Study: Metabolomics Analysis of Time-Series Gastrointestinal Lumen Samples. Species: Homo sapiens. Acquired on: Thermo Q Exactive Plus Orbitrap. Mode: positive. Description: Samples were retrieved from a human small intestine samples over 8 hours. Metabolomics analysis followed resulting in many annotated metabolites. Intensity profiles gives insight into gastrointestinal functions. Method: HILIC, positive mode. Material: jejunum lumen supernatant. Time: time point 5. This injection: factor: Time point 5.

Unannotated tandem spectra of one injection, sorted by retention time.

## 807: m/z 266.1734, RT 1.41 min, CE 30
DOMINANT [over 50%]: 266.173
TRACE [up to 5%]: 266.106

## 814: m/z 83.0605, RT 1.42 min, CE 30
DOMINANT [over 50%]: 83.061
TRACE [up to 5%]: 56.050

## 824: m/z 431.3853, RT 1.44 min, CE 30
DOMINANT [over 50%]: 81.070 95.086 188.080 201.841 228.196

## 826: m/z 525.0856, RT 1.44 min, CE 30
DOMINANT [over 50%]: 111.805 203.001 205.426
MAJOR [20 to 50%]: 53.738 57.289 61.527 70.749 81.670 127.521 162.623 172.735 184.161 200.180

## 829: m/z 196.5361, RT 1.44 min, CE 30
DOMINANT [over 50%]: 81.070 84.045 95.086

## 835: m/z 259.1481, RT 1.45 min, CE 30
DOMINANT [over 50%]: 53.065 62.198 86.413 97.273 104.468 110.288 117.674 190.703 197.074

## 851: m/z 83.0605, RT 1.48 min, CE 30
DOMINANT [over 50%]: 83.061
TRACE [up to 5%]: 56.050

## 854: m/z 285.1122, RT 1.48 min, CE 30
DOMINANT [over 50%]: 50.939 97.019 253.084

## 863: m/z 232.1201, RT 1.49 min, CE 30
DOMINANT [over 50%]: 152.071
MINOR [5 to 20%]: 110.060

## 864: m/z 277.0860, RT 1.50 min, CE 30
DOMINANT [over 50%]: 63.885 75.513 106.462 239.253

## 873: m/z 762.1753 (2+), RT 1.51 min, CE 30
DOMINANT [over 50%]: 232.028 249.055
MAJOR [20 to 50%]: 152.071 266.081
MINOR [5 to 20%]: 400.118 497.102
TRACE [up to 5%]: 383.091 417.143

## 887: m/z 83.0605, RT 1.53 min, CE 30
DOMINANT [over 50%]: 83.061
TRACE [up to 5%]: 56.050
